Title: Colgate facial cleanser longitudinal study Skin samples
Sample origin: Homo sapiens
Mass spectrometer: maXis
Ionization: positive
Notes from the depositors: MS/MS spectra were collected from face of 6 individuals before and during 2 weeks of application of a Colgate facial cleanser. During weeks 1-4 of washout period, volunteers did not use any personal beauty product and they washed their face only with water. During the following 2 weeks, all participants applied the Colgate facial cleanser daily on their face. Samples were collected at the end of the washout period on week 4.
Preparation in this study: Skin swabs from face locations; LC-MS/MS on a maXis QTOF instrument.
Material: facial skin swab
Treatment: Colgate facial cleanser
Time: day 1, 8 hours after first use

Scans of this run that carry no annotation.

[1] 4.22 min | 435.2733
peak_mz	INTENSITY (%)
95.0844	8
121.0401	9
164.9889	6
167.0761	8
225.1007	7
233.0668	8
239.1743	11
240.1599	5
241.0659	8
248.0734	7
261.1500	6
265.1428	6
275.1933	8
277.1403	5
291.1910	12
323.1524	9
338.1288	6
344.0474	10
388.1396	7
416.1496	5
433.2230	14
435.2683	100

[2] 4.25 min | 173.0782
peak_mz	INTENSITY (%)
131.1065	17
150.0152	28
167.9461	7
173.0790	100

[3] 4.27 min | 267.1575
peak_mz	INTENSITY (%)
82.0722	4
172.1021	8
185.1586	19
187.1497	13
202.0553	10
209.1078	9
215.1749	10
231.0917	8
231.1367	8
231.1588	9
231.2126	6
238.2080	7
249.1558	15
249.1779	6
251.1967	10
267.1552	100

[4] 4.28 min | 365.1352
peak_mz	INTENSITY (%)
101.0619	27
161.0976	22
167.0654	46
173.0927	13
173.1107	23
187.1498	12
207.1047	23
209.1231	12
227.1011	26
233.1196	12
269.2264	14
276.2515	14
301.1506	25
309.1721	14
331.2353	14
344.1484	14
347.0538	13
347.1786	13
347.2206	18
357.1967	13
363.1760	28
365.1370	100

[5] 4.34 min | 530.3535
peak_mz	INTENSITY (%)
89.0580	20
95.0463	19
133.0857	33
143.1077	81
144.0773	14
167.1098	16
176.1183	12
177.1148	52
189.0949	15
199.0725	12
221.1439	19
231.1717	14
233.1024	12
273.1373	13
295.1511	13
317.1893	13
341.0755	15
351.2190	18
370.1677	13
495.3373	18
513.3319	86
530.3494	100

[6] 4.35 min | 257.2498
peak_mz	INTENSITY (%)
143.0690	6
153.1195	21
163.1114	20
163.1527	15
164.0787	18
199.1329	25
221.1232	26
225.0492	27
229.1099	23
241.2102	29
257.2476	100

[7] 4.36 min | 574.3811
peak_mz	INTENSITY (%)
111.0405	6
123.0789	7
133.0819	12
139.0738	8
143.1072	45
144.1113	6
146.0929	9
166.1276	6
177.1089	10
254.1465	9
265.1636	19
319.2059	7
337.1910	9
379.1792	6
419.2339	6
421.2724	5
439.2387	5
537.2966	6
538.3077	6
557.3528	22
571.2859	6
574.3773	100

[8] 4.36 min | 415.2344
peak_mz	INTENSITY (%)
99.0430	18
121.1030	21
137.0620	24
161.1344	22
181.0552	27
183.1023	36
185.1272	19
191.0766	17
197.1407	17
209.1178	16
230.1203	17
237.1425	18
239.1103	19
247.1435	24
261.1107	16
317.2143	17
351.2253	17
357.1261	16
379.2417	16
380.2513	17
413.1957	16
415.2289	100

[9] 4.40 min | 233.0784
peak_mz	INTENSITY (%)
216.2040	17
233.0792	100

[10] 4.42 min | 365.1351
peak_mz	INTENSITY (%)
117.0891	35
125.0959	47
127.0694	31
165.0551	42
167.0707	100
177.1146	82
189.1143	37
217.0135	43
226.1658	55
238.0938	37
250.1673	44
263.1211	54
264.1687	43
287.1859	63
308.1554	56
328.2564	59
331.1842	30
345.1208	27
345.2535	45
346.1365	44
348.2249	65
363.2011	96

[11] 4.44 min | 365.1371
peak_mz	INTENSITY (%)
95.0816	6
99.1155	9
114.0527	8
159.0804	15
167.0743	10
207.1687	9
225.1172	9
227.1445	6
248.1254	8
269.7295	10
273.1471	7
287.1453	6
331.2241	10
336.2454	7
346.1270	6
347.2173	13
349.2101	12
358.1451	7
361.9772	7
363.1823	7
363.2174	8
365.1358	100

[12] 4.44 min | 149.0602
peak_mz	INTENSITY (%)
148.0970	10
149.0590	100

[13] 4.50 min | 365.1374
peak_mz	INTENSITY (%)
99.9895	20
143.0864	14
181.0983	13
227.0683	10
233.1604	21
267.0939	21
279.1646	10
303.1913	13
307.1203	14
307.1437	9
317.1685	17
329.2408	10
330.2084	20
347.2632	28
348.2637	16
350.2257	4
363.1731	16
363.2231	11
365.1345	100

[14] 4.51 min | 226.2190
peak_mz	INTENSITY (%)
97.0969	15
147.0794	5
149.0959	13
151.1073	10
165.0899	19
176.0413	4
181.9654	11
191.1512	14
207.1334	30
209.1481	36
212.1166	13
226.2159	100

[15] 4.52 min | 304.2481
peak_mz	INTENSITY (%)
87.0478	100
99.1120	99
136.1031	25
137.0587	90
157.0956	24
171.1001	59
173.1233	41
174.1320	90
177.0909	90
302.1264	41

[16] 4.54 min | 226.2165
peak_mz	INTENSITY (%)
110.1037	3
127.1125	3
131.0830	3
145.0365	4
163.1123	4
163.2114	1
181.0491	2
185.0811	2
191.1803	4
195.0984	3
197.0760	2
200.1057	3
208.1420	3
209.1482	6
209.1895	4
226.2150	100

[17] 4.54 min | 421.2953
peak_mz	INTENSITY (%)
111.0785	5
118.0823	6
123.0459	9
173.0828	8
191.1076	7
211.1468	7
217.1446	4
255.1312	4
257.1971	6
267.1578	6
297.0489	5
303.0789	5
305.1707	5
345.2514	6
347.1398	6
349.1780	7
380.2414	6
385.2613	6
402.2610	5
419.2284	6
419.2724	8
421.2947	100

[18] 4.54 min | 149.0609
peak_mz	INTENSITY (%)
149.0282	35
149.0590	100
149.2387	8
149.4392	7

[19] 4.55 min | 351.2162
peak_mz	INTENSITY (%)
99.0494	35
173.0458	24
183.0985	29
198.1164	20
199.1219	32
203.1371	25
222.0562	27
225.1561	29
230.1338	37
233.0764	23
251.1257	44
263.1703	28
279.1661	21
289.0315	12
332.1201	16
333.1932	22
335.2249	52
349.1663	15
349.1896	24
351.2134	100

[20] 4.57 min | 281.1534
peak_mz	INTENSITY (%)
85.0601	18
107.0543	17
108.0497	7
109.0989	10
124.0847	14
133.0668	37
135.0428	8
149.0657	15
163.1181	16
183.0984	13
185.0993	7
187.1175	11
188.1127	8
199.0817	12
200.0782	11
211.0732	36
225.0909	19
263.1348	10
263.2119	11
265.1721	7
279.1432	16
281.1492	100

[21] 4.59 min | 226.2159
peak_mz	INTENSITY (%)
207.1369	4
209.1541	11
226.2195	100

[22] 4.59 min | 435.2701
peak_mz	INTENSITY (%)
101.0554	5
195.1431	7
237.1481	6
246.1813	9
247.1658	6
277.1737	13
290.1816	5
292.2017	6
293.1963	5
295.1551	6
297.1649	7
305.1319	6
319.1965	5
325.2286	5
337.1925	5
377.2191	7
381.1942	5
399.2389	9
411.0319	5
433.2244	12
433.2584	26
435.2693	100

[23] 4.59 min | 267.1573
peak_mz	INTENSITY (%)
137.0981	24
145.0110	10
191.1066	11
207.0983	10
231.1251	2
238.0080	9
248.1562	7
249.1695	11
267.1565	100

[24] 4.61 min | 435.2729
peak_mz	INTENSITY (%)
111.0794	18
149.1018	24
154.0794	14
171.1402	11
177.1306	15
181.0811	13
211.1362	23
227.1254	19
229.1670	12
245.1388	25
297.1636	45
301.1859	14
319.1791	33
333.1909	13
375.2574	20
398.2357	12
400.2368	12
400.2665	12
403.1418	12
433.1796	24
433.2529	32
435.2712	100

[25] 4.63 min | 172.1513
peak_mz	INTENSITY (%)
109.1012	15
128.1069	100
142.1226	28
144.1024	8
145.1472	22
168.1320	17
172.1536	60

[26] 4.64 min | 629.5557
peak_mz	INTENSITY (%)
95.0768	4
134.0944	5
139.1095	4
143.1075	4
185.1160	5
209.0878	4
240.2318	73
241.2373	16
249.1437	4
321.1365	4
343.2961	100
344.2977	23
345.2971	6
362.1973	4
365.2813	8
381.2088	6
417.1540	4
481.2660	5
517.3197	4
537.1855	5
609.3843	4
627.4054	5

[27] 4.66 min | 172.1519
peak_mz	INTENSITY (%)
107.0864	41
125.0945	44
128.1071	94
139.1134	68
142.1204	100
156.1434	62
162.1331	67
170.1542	56

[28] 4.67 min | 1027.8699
peak_mz	INTENSITY (%)
93.0731	34
140.9320	14
233.1210	19
235.1606	17
240.2312	100
241.2381	39
343.2944	66
344.2920	17
366.2844	18
367.2813	17
385.1602	15
416.3381	17
466.5374	13
495.2814	19
547.3538	15
625.2221	12
686.5880	18
687.4445	13
709.5984	17
749.4596	20
770.2807	16
926.4728	15

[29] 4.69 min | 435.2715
peak_mz	INTENSITY (%)
167.1099	6
173.0132	6
196.1429	7
213.0104	6
227.1267	6
242.2810	6
245.1312	8
258.2065	6
263.1685	9
279.1441	6
287.1570	6
307.1368	8
337.2522	6
359.2444	6
361.2189	6
399.2265	7
401.2350	9
417.2477	8
417.2742	9
433.2142	12
433.2606	11
435.2712	100

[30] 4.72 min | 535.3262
peak_mz	INTENSITY (%)
104.1101	17
141.0562	17
184.0699	21
189.0094	21
201.1800	21
206.1326	17
211.0312	17
231.1136	28
244.1741	18
247.1321	17
293.1203	24
293.1980	22
322.2068	29
337.1154	18
382.1982	17
419.2443	67
448.3610	25
516.3116	17
519.3201	20
533.3030	85
533.3419	17
535.3281	100

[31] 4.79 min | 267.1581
peak_mz	INTENSITY (%)
85.1035	100
97.0969	52
127.0756	12
138.1369	50
205.1160	38
211.1290	34
223.1307	53
233.1447	30
247.2442	25
250.1591	41
251.1214	38
251.1457	45

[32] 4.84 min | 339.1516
peak_mz	INTENSITY (%)
85.1013	45
99.0071	13
109.0634	15
164.1051	16
171.1378	38
179.1128	11
180.9803	22
181.0710	14
195.2119	13
198.9918	29
211.0936	18
226.1139	14
247.1849	17
254.1431	13
271.2574	12
280.1777	12
297.0825	14
301.1761	14
320.2238	12
320.2978	11
337.1031	100
337.2014	16

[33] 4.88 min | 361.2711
peak_mz	INTENSITY (%)
95.0805	2
115.0868	2
137.0975	2
161.0816	2
163.0760	12
173.1127	3
204.1236	2
205.1243	2
226.2164	100
227.2207	23
228.2212	2
254.2412	2
361.2697	19

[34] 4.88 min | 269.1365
peak_mz	INTENSITY (%)
87.0965	13
94.9607	8
127.0789	12
158.1223	6
225.2308	9
235.1594	3
247.2324	11
249.1795	8
251.1777	4
267.1557	15
269.1380	100

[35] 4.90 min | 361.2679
peak_mz	INTENSITY (%)
93.0674	3
125.0967	4
129.0576	3
147.0768	3
149.0198	3
163.0753	23
164.0813	9
165.0786	3
199.9877	3
212.1627	4
226.2148	100
227.2168	16
240.2295	3
250.0786	3
301.1299	3
325.2123	4
339.2234	4
343.1348	5
343.2111	3
347.1740	3
359.2111	5
361.2637	12

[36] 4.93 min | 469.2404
peak_mz	INTENSITY (%)
93.0697	13
111.0871	14
147.1122	27
159.1261	10
167.1075	8
171.1369	100
179.9723	9
181.1339	8
185.1403	8
187.1526	11
189.1255	11
195.1079	13
218.1167	9
247.1662	11
249.1216	11
287.1741	10
349.1557	24
409.2149	8
433.2641	8
454.2971	9
467.1988	9
467.2619	13

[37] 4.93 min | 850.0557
peak_mz	INTENSITY (%)
227.9290	4
228.1170	4
228.9106	6
243.0772	5
246.9212	5
297.9348	4
299.9211	7
319.9461	9
329.1330	4
337.9524	9
341.2146	4
512.2790	4
523.9622	5
543.9764	4
675.9783	17
685.2424	5
695.9831	8
765.9520	5
807.9963	100
809.0016	23
809.9761	6
850.0601	45

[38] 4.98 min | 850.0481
peak_mz	INTENSITY (%)
145.0668	4
175.9745	5
175.9872	6
177.0836	5
235.9835	5
245.9373	5
280.2585	6
316.2806	6
317.9382	5
319.9501	7
401.2361	7
431.9570	5
543.9579	5
563.9603	7
675.9772	17
677.9858	4
693.9868	5
695.9901	7
808.0027	100
809.0106	28
810.0335	4
850.0472	45

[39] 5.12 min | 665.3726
peak_mz	INTENSITY (%)
95.0872	22
159.1223	28
167.0944	18
175.1121	29
183.0976	16
197.0963	22
219.1328	19
231.1683	17
349.1662	17
353.1389	28
354.1378	17
363.1666	18
366.2619	18
383.2799	17
405.2328	17
567.4054	20
645.4037	23
649.3721	24
662.4023	21
663.4510	26
663.4800	25
665.3713	100

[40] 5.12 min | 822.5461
peak_mz	INTENSITY (%)
134.0836	17
171.1407	98
172.1432	15
177.0881	15
177.1131	19
177.1260	16
187.1490	17
213.0797	15
251.1690	19
261.0775	17
304.2276	20
349.1945	17
367.2486	37
407.2606	16
427.2158	17
442.3038	15
471.1954	31
473.2619	15
515.0742	18
515.2004	54
605.3828	17
822.5341	100

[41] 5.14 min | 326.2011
peak_mz	INTENSITY (%)
97.0296	19
139.0999	9
144.0310	24
159.1113	8
165.1566	36
169.0825	29
183.1006	26
183.1749	81
201.1859	100
207.1441	37
219.1911	27
262.1593	25
265.1841	26
266.2499	23
267.2548	16
269.1758	21
275.1983	24
279.1950	9
287.1565	19
291.1955	16
293.2187	24
308.2253	41

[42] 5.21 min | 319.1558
peak_mz	INTENSITY (%)
109.1013	11
111.0493	19
161.0285	15
181.1549	13
191.1749	5
215.1620	11
225.0330	9
239.1969	100
240.1989	12
242.0210	5
245.8646	6
253.2242	15
256.2549	9
259.1280	3
299.2770	20
303.1948	10
317.1867	18
317.2461	11
317.3016	26
319.1581	15

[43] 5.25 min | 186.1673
peak_mz	INTENSITY (%)
114.0946	25
126.0890	39
127.0956	30
128.1062	100
142.1227	35
149.1371	23
156.1393	30
186.1656	52

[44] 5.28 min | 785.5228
peak_mz	INTENSITY (%)
125.0608	14
139.0774	11
168.0938	12
193.1194	41
199.1035	10
236.1348	14
257.1941	12
268.2630	66
269.2654	12
288.1439	13
311.1229	13
311.1661	11
312.1987	15
345.0560	14
371.3226	100
372.3229	69
373.3420	14
379.1031	10
397.2874	13
403.2542	11
437.1771	12
541.3228	11

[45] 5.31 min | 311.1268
peak_mz	INTENSITY (%)
97.1004	7
135.0884	7
169.1208	15
173.1104	7
175.1098	9
195.1429	9
221.9140	4
233.1590	8
251.2343	6
273.1817	12
275.2067	7
276.1732	6
277.1449	12
277.2097	8
278.2163	11
291.1939	6
292.1955	3
293.2006	6
294.2214	8
309.1659	17
309.2043	15
311.1288	100

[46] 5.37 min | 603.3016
peak_mz	INTENSITY (%)
89.0571	13
133.0844	15
145.0494	21
177.1151	24
184.1006	11
185.1894	41
225.0075	100
227.0029	10
227.1256	11
229.2166	40
244.2311	14
265.1649	13
268.2756	10
273.2455	34
313.0655	13
379.2951	12
401.1089	10
423.3297	39
424.3410	17
463.1574	26
464.1470	13
603.3008	63

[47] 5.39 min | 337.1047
peak_mz	INTENSITY (%)
83.0879	9
153.0937	4
173.1311	2
202.1098	6
209.1128	4
251.1279	5
269.1792	5
277.1778	2
291.1930	3
321.2159	5
335.1759	4
335.2131	34
335.3312	4
337.1091	100

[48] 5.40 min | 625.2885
peak_mz	INTENSITY (%)
97.0641	9
135.0302	9
135.0478	13
171.1006	13
187.0116	11
229.1497	13
243.9397	9
248.9163	11
315.2139	10
329.9584	14
331.9505	15
351.9640	16
393.9708	13
413.9801	10
445.3202	20
446.3213	9
455.9901	12
530.3365	12
539.9961	10
622.0244	100
623.0287	47
625.2857	21

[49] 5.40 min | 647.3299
peak_mz	INTENSITY (%)
131.0862	4
143.0351	4
145.0459	4
149.0588	3
171.1229	3
177.1101	4
225.0071	22
229.2174	9
273.2424	13
315.1238	7
316.1275	3
331.1898	3
332.1581	3
337.1052	100
357.0855	5
401.1085	3
463.1479	4
467.3598	4
507.1820	4
509.1750	4
603.2906	4
647.3251	12

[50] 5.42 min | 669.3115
peak_mz	INTENSITY (%)
143.1085	13
153.0945	15
172.1210	14
195.1078	14
220.1131	16
267.2113	13
318.1808	14
337.1032	18
349.2014	21
353.0755	100
354.0758	16
354.0970	25
355.0771	17
447.2848	17
489.3334	68
490.3369	16
519.3517	14
571.3397	50
572.3576	20
589.3534	22
629.2406	14
669.3153	63

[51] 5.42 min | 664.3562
peak_mz	INTENSITY (%)
123.0799	28
165.1284	35
170.1171	27
177.1146	36
179.1360	31
184.1039	27
186.1389	38
188.1526	30
225.0112	75
226.9926	31
283.0172	30
302.0696	30
316.1615	29
337.1000	63
349.2409	41
351.1895	27
353.0763	100
353.2443	29
611.4209	31
647.3378	58
648.3278	53
664.3476	96

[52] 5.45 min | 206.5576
peak_mz	INTENSITY (%)
105.0327	100
106.0394	12
125.1377	10
161.0049	8
161.0216	8
165.1181	18
165.9969	10
195.0430	39
197.0066	12

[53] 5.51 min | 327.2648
peak_mz	INTENSITY (%)
143.0874	8
146.0482	15
149.1256	5
151.0700	14
191.1028	12
192.1075	9
226.2160	100
228.2328	10
234.0986	7
237.0825	4
265.1325	8
267.1996	6
268.2695	42
272.0893	10
273.7820	4
282.2749	4
287.2186	8
293.2127	18
299.2633	8
310.2765	7
325.2737	8
327.2621	66

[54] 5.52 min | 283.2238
peak_mz	INTENSITY (%)
87.0787	25
102.0676	20
111.0766	10
137.0981	35
163.1124	31
169.0834	17
243.2326	23
249.1870	31
264.2016	31
265.1972	16
267.1617	36
277.0963	26
281.1531	11
281.2024	16
281.2489	22
283.2275	100

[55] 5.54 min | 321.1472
peak_mz	INTENSITY (%)
94.0707	4
127.0739	14
134.1017	17
187.0708	12
207.1015	17
208.1133	7
209.1491	15
215.0919	17
235.1360	14
237.1378	5
241.1255	12
275.1992	21
277.1922	13
277.2255	19
295.2036	16
303.0193	12
319.1513	8
319.2184	55
321.1451	100

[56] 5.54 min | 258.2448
peak_mz	INTENSITY (%)
76.0774	100
111.1169	93
155.1111	20
184.1856	91
247.0467	68

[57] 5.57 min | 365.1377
peak_mz	INTENSITY (%)
91.0524	12
135.1141	9
143.1065	7
149.0319	12
157.0943	2
161.1302	12
173.1440	14
215.1966	7
239.1447	7
273.1264	7
283.2240	4
291.1532	10
297.1798	9
329.2458	12
330.2406	8
341.1716	14
347.2151	4
349.2598	9
365.1330	100

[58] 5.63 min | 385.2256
peak_mz	INTENSITY (%)
89.0627	23
95.0810	23
109.0678	21
123.1120	20
141.1308	13
151.0939	22
153.1221	11
165.1294	13
184.0769	11
193.0835	16
199.1967	14
231.0574	13
243.2269	14
244.1910	11
303.1887	15
305.2678	100
306.2705	13
327.0183	10
351.2476	10
367.1958	12
383.2407	16
383.2737	9

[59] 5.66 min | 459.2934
peak_mz	INTENSITY (%)
89.0592	1
109.1005	1
155.0946	1
175.0916	2
177.1168	1
199.1695	4
214.1622	1
219.1445	1
268.1884	1
273.1809	1
281.1739	1
282.2823	14
283.2837	3
291.2169	1
305.2745	1
326.3057	2
337.2606	1
340.2886	9
342.2987	1
401.0398	1
442.3041	1
459.2959	100

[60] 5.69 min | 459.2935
peak_mz	INTENSITY (%)
89.0589	2
95.0842	1
132.1050	1
133.0871	3
152.0619	2
157.0831	1
173.1302	1
199.1680	13
200.1759	3
221.1339	3
234.1646	1
282.2794	3
283.2834	2
326.3050	5
327.1180	2
327.3201	1
333.1842	1
340.2822	2
363.3024	1
443.2921	2
457.2698	1
459.2919	100

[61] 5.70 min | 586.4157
peak_mz	INTENSITY (%)
134.0882	2
199.1693	100
200.1716	22
569.3885	22
570.3934	6
586.4105	60

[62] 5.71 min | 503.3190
peak_mz	INTENSITY (%)
107.0872	3
118.0817	3
133.0898	4
193.0794	3
199.1720	5
200.1728	3
210.0349	3
227.2006	5
235.1319	3
274.1633	3
289.1471	4
305.2502	3
308.2956	3
342.2713	3
353.9738	4
366.3307	3
407.3265	3
433.3342	3
467.3423	3
485.3317	3
486.3254	5
503.3179	100

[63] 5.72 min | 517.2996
peak_mz	INTENSITY (%)
117.0982	6
121.1012	5
155.1108	6
184.0770	15
199.1718	8
209.1572	5
221.1420	7
227.0982	5
263.1207	6
263.2433	5
283.1705	6
363.1696	6
397.2919	7
401.1060	5
435.2734	5
437.2876	9
437.3665	8
459.2840	6
502.3300	6
515.3138	8
515.3575	7
517.3017	100
